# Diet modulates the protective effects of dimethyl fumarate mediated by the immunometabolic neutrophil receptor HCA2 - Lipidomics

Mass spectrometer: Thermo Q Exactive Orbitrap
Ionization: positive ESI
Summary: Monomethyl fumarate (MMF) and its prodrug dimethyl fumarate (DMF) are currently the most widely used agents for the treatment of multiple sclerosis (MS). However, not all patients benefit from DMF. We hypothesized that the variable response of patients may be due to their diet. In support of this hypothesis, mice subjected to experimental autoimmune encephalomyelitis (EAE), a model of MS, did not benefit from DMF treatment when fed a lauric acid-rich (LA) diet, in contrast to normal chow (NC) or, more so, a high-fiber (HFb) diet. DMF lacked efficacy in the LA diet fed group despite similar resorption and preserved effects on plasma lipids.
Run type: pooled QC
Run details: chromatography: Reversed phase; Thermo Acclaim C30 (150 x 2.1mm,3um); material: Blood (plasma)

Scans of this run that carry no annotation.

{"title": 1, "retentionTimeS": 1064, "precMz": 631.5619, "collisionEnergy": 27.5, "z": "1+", "ions": [[91.9508,100],[631.5609,71],[85.3950,16],[338.6414,15],[136.5371,15],[120.2380,15],[311.4380,14],[298.4700,14],[222.2976,13],[100.1943,13],[246.9368,13],[93.2874,13],[210.4374,12],[454.6003,12],[191.5455,12],[50.6727,12],[63.8534,11],[50.2333,10],[63.8345,10]]}

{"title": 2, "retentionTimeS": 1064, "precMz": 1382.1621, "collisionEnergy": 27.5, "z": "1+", "ions": [[716.5907,100],[715.5870,98],[689.5718,51],[690.5743,41],[515.4087,13],[493.4284,10],[461.3606,10],[467.4093,10],[439.3793,9],[411.3477,9],[489.3939,8],[433.3293,7],[543.4389,7],[183.1753,7],[516.4121,7],[521.4587,6],[468.4102,6],[490.3962,6],[544.4478,5],[440.3849,5],[109.1019,4],[494.4305,4],[522.4610,4],[462.3655,4],[434.3336,3],[412.3531,3],[689.6920,3],[97.1021,2]]}

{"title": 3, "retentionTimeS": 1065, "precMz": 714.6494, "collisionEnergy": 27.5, "ions": [[91.9517,100],[240.1976,57],[308.2318,53],[586.3754,49],[518.2934,46],[192.1047,42],[111.0917,41],[76.9840,41],[93.9450,40],[128.8897,38]]}

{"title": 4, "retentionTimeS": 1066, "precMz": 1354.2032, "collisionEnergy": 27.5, "ions": [[660.6281,100],[468.4123,80],[166.8495,78],[1140.9106,78],[270.8008,73],[621.6067,72],[604.9667,69],[264.0187,66]]}

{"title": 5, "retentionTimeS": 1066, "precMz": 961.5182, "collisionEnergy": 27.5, "ions": [[158.9648,100],[226.9525,98],[91.9491,54],[91.9550,42],[892.1927,31],[90.9770,29],[945.6844,26],[942.7711,26],[177.9138,25],[91.8652,23],[168.8474,22]]}

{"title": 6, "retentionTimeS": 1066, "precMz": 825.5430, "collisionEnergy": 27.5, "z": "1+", "ions": [[91.9498,100],[106.8926,31],[501.0665,30],[571.9853,30],[162.8376,28],[73.0260,23],[73.0473,21]]}

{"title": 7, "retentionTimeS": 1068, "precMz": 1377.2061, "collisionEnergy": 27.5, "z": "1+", "ions": [[411.3477,100],[467.4111,77],[439.3816,74],[1308.7063,65],[1126.7208,65],[417.1993,63],[242.0881,61],[732.0164,59],[755.0070,57],[564.9006,54],[294.3100,52]]}

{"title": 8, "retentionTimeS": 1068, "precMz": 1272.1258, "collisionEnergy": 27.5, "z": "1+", "ions": [[689.5706,100],[605.5498,45],[91.9544,28],[91.9479,21],[461.3626,10],[439.3831,9],[300.2906,8],[879.4286,8],[191.8404,7],[129.0134,7],[129.8868,7]]}

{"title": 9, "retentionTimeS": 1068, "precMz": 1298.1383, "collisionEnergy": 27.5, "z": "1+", "ions": [[91.9498,100],[715.5872,79],[631.5641,66],[689.5671,66],[91.9560,36],[630.6190,22],[553.8511,22],[598.9678,18],[374.0905,18],[561.7058,17],[167.0879,16]]}

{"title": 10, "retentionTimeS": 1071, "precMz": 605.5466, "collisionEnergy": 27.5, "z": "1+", "ions": [[605.5479,100],[91.9498,7],[382.3244,4],[53.9810,3]]}

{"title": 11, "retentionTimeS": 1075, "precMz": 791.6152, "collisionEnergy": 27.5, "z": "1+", "ions": [[791.6183,100],[91.9529,67],[591.4365,43],[461.3623,37],[439.3776,35],[184.0741,28],[95.0861,23],[353.2464,18],[411.6738,16],[192.9949,15],[468.3207,14],[301.3467,14],[84.0005,12]]}

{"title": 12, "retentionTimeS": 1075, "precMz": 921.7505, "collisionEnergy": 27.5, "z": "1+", "ions": [[921.7542,100],[641.5106,17],[91.9533,16],[184.0752,12],[639.4915,11],[621.4847,10],[321.2420,10],[191.9334,8],[123.8919,7],[118.9605,6],[78.0175,6]]}

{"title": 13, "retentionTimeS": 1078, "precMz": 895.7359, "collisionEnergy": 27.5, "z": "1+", "ions": [[895.7346,100],[179.1440,35],[601.5191,26],[91.9523,20],[81.0703,19],[184.0744,17],[277.2184,15],[639.4933,14],[135.1178,14],[615.4935,14],[443.8698,12],[578.9240,11],[225.0436,11],[95.0858,10],[310.8024,10],[200.8484,9]]}

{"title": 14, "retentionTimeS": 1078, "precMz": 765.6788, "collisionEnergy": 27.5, "ions": [[91.9514,100],[291.7095,27],[691.7314,26],[340.7605,25],[315.7946,23]]}

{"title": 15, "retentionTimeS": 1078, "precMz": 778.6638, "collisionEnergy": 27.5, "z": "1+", "ions": [[91.9507,100],[60.0813,53],[709.7936,33],[637.7027,29],[86.9841,25],[74.0083,20]]}

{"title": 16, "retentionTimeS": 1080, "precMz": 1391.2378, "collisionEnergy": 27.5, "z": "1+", "ions": [[672.6285,100],[741.6043,59],[541.4211,8],[461.3620,5],[439.3777,4],[519.4459,3],[287.7064,2],[1055.6168,2],[827.4554,2]]}

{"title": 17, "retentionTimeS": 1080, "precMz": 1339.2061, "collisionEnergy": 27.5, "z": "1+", "ions": [[672.6290,100],[689.5664,15],[965.1788,8],[1128.8981,8],[755.7703,7],[779.5468,7],[566.9542,6],[128.8241,6],[107.0535,5]]}

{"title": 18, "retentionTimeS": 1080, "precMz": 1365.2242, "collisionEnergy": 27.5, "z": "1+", "ions": [[673.6314,100],[672.6232,75],[796.8284,24],[583.6579,22],[497.5241,20],[565.4966,19]]}

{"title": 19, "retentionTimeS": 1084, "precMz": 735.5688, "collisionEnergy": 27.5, "ions": [[735.5684,100],[349.2148,92],[91.9539,84],[367.2253,84],[289.3260,33],[226.2088,32],[388.3620,30],[265.9167,29],[665.7028,28],[163.1859,28],[104.0047,27]]}

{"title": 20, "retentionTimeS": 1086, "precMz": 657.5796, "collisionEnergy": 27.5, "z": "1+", "ions": [[657.5804,100],[91.9546,10],[91.9491,9],[73.0639,6],[493.5090,6],[474.3336,6],[217.2648,6],[284.2383,5]]}

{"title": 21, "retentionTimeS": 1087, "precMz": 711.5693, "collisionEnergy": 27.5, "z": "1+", "ions": [[711.5715,100],[325.2151,57],[343.2249,41],[327.2322,35],[91.9528,28],[494.4360,10],[425.8112,9],[409.7953,8],[634.0048,8],[67.8836,7],[118.0381,6]]}

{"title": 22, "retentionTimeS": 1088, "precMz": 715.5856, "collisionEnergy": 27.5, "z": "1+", "ions": [[715.5795,100],[91.9495,56],[120.9961,48],[515.4078,44],[91.9541,41],[547.1548,40],[261.2517,40],[146.1351,38],[495.4460,36],[71.9187,33],[66.0450,30],[57.9391,28]]}

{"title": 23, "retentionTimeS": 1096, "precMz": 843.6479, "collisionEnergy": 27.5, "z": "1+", "ions": [[184.0740,100],[91.9500,26],[843.6514,22],[579.0753,7],[333.2574,7],[660.6765,7],[616.8862,7],[68.9182,6],[584.9564,6],[387.7985,6],[97.0507,6]]}

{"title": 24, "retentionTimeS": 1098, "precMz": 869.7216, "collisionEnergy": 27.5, "ions": [[91.9538,100],[565.4216,78],[146.9821,52],[860.8627,47],[123.1179,43],[81.0703,42],[682.7722,41],[555.8268,41],[368.2894,40],[75.0612,38],[100.0409,36],[345.0114,34],[298.2348,34]]}

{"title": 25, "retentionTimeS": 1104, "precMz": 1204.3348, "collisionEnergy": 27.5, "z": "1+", "ions": [[91.9520,100],[299.0638,33],[300.0623,29],[163.2460,24],[164.7228,22],[136.3771,20]]}

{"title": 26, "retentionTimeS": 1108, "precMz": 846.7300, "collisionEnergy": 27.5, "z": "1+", "ions": [[184.0741,100],[846.7283,26],[91.9495,19],[542.4925,9],[665.3141,8],[790.1791,7],[647.8015,7],[728.0585,7],[297.7181,7],[529.0301,7],[175.1779,6],[88.9723,6]]}

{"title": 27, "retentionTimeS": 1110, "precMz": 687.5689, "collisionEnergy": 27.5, "ions": [[319.2253,100],[687.5609,48],[91.9510,38],[303.2296,13],[617.3608,10],[323.3269,9],[517.6719,9],[97.0324,9],[238.1435,9],[410.1402,9],[644.4598,9]]}

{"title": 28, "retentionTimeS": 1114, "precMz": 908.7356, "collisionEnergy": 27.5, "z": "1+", "ions": [[91.9541,100],[91.9481,63],[339.2886,49],[94.0187,42],[266.8662,37],[98.0839,35]]}

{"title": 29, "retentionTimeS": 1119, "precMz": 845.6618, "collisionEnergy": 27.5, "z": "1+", "ions": [[845.6621,100],[91.9522,75],[184.0740,73],[565.4208,42],[173.9544,33],[511.3763,32],[531.1539,30],[81.0700,28],[330.1782,28],[112.0794,26],[152.1622,26],[95.0860,25]]}

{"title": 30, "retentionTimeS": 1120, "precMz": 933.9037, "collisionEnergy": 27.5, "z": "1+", "ions": [[282.2806,100],[591.5828,81],[310.3116,74],[91.9502,44],[563.5530,44],[343.7878,15],[610.5408,14],[429.7837,12]]}

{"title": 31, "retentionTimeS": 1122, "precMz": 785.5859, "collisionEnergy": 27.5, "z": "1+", "ions": [[717.6038,100],[517.4266,18],[495.4411,16],[184.0741,15],[467.4091,11],[90.9771,11],[489.3929,9],[91.9493,9],[461.3589,8],[91.9546,7],[439.3788,6],[109.1018,5],[178.9908,4],[133.9710,4],[211.2077,4],[76.0293,4],[57.0704,3],[152.9358,3]]}

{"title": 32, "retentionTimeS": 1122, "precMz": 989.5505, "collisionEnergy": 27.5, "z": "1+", "ions": [[226.9525,100],[158.9648,84],[90.9770,60],[91.9543,20],[91.9484,20],[655.4930,11],[139.1839,10],[131.8967,10],[75.9443,8]]}

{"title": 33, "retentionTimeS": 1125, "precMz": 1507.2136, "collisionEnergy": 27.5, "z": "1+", "ions": [[743.6176,100],[744.6198,85],[717.5992,85],[1249.2994,53],[718.5929,49],[556.1046,44],[658.7229,44],[543.4323,44],[842.3230,44],[243.9043,38],[141.8965,38],[104.1955,36],[141.7681,35]]}

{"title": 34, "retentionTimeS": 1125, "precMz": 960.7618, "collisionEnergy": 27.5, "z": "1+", "ions": [[91.9491,100],[649.5209,71],[407.5880,31],[357.6336,30],[497.5461,29],[128.3447,26],[77.4446,25],[67.4274,22]]}

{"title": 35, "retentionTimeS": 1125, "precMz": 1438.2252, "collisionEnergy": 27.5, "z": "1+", "ions": [[744.6219,100],[743.6187,94],[717.6022,51],[718.6066,46],[543.4404,17],[461.3613,17],[439.3795,13],[521.4567,13],[544.4440,10],[517.4236,9],[462.3641,8],[495.4419,8],[522.4601,7],[467.4145,6],[183.1745,6],[440.3842,6],[489.3944,5],[518.4318,5],[496.4471,4],[109.1017,4],[515.4054,3]]}

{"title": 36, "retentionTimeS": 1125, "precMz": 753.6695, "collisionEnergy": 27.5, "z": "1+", "ions": [[91.9496,100],[184.0746,54],[91.9548,38],[287.9317,31],[85.0445,30],[158.0348,30],[91.9811,26]]}

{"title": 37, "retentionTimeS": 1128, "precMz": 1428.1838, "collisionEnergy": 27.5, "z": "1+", "ions": [[1218.9574,100],[487.2935,88],[374.3371,84],[212.1010,76]]}

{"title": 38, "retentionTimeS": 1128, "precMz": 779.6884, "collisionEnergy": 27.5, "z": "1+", "ions": [[91.9497,100],[91.9548,39],[741.3968,37],[58.9447,26]]}

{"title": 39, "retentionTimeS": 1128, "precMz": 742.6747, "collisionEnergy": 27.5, "ions": [[91.9494,100],[524.4656,66],[95.0858,65],[183.1760,56],[523.4639,55],[57.0704,47],[525.4676,44],[441.3796,41],[521.4619,40],[550.1887,36],[563.6646,35],[71.0862,31],[55.0714,28],[54.0128,26]]}

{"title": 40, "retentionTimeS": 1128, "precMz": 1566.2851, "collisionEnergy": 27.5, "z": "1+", "ions": [[846.6747,100],[1437.2393,65],[535.1136,60],[987.7310,59],[533.1071,55],[626.0279,55],[234.6843,43],[234.4295,40],[137.3319,37],[161.4025,35],[110.6525,28],[126.2923,26],[119.0050,24]]}

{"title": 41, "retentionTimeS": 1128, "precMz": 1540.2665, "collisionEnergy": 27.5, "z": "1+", "ions": [[845.6633,100],[393.0433,23],[275.6938,19],[326.5194,19],[110.7677,18],[155.5854,18]]}

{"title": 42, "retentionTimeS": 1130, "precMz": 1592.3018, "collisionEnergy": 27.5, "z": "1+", "ions": [[897.6984,100],[898.7087,79],[1154.8490,39],[678.9641,28],[871.6886,27],[499.4973,26],[357.0894,22],[204.6451,21],[304.9303,21],[257.0074,20],[129.2413,16],[138.6348,15],[146.0896,15],[159.4903,14]]}

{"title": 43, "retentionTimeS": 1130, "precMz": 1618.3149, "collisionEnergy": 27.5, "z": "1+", "ions": [[898.6984,100],[897.6926,73],[999.8480,56],[388.4964,48],[493.3020,48],[292.3067,44],[301.2168,39],[350.6499,39],[176.2244,35],[127.6547,33],[137.9540,25]]}

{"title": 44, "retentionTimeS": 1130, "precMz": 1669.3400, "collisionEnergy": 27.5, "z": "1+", "ions": [[948.7162,100],[947.7158,90],[1253.7976,30],[1648.2153,30],[1067.8113,29],[645.4875,26],[677.6594,25],[200.5205,16]]}

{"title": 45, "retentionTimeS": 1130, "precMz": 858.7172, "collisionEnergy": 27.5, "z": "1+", "ions": [[184.0741,100],[575.5037,88],[91.9514,51],[318.0652,22],[785.3705,20],[113.8559,18],[320.9680,17]]}

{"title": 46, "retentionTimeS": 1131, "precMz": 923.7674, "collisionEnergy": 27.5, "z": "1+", "ions": [[923.7748,100],[91.9499,79],[641.5109,31],[628.8144,24],[124.0701,16],[132.9267,16]]}

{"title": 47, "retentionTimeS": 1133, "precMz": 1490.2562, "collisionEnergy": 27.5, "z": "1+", "ions": [[769.6320,100],[770.6380,95],[796.6531,54],[743.6201,47],[795.6525,46],[744.6161,39],[489.3926,13],[381.3153,11],[520.4446,11],[387.2016,11],[909.0197,11],[414.1011,10],[718.8943,10],[494.3809,9]]}

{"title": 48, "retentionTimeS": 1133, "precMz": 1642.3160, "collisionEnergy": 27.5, "ions": [[947.7190,100],[665.3607,11],[219.2979,9],[214.4966,9],[263.1840,9],[201.4332,8],[153.9205,7],[170.3050,7],[130.1307,7],[122.2658,7],[154.9120,6]]}

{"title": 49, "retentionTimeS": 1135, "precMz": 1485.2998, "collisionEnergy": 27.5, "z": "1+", "ions": [[401.8983,100],[735.6344,98],[616.8996,91],[260.3146,90],[103.9177,83]]}

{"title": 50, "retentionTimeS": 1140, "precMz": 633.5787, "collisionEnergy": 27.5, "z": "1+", "ions": [[91.9516,100],[633.5743,84],[93.0370,23],[195.1436,13],[500.0484,13],[400.0778,13],[363.2474,13],[92.0370,11],[63.0370,9]]}

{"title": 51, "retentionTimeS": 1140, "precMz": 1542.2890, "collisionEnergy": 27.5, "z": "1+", "ions": [[821.6558,100],[737.8846,65],[677.8116,52],[176.1458,51],[243.9593,50],[168.7977,50],[338.2894,49],[208.4568,43],[138.1633,42]]}
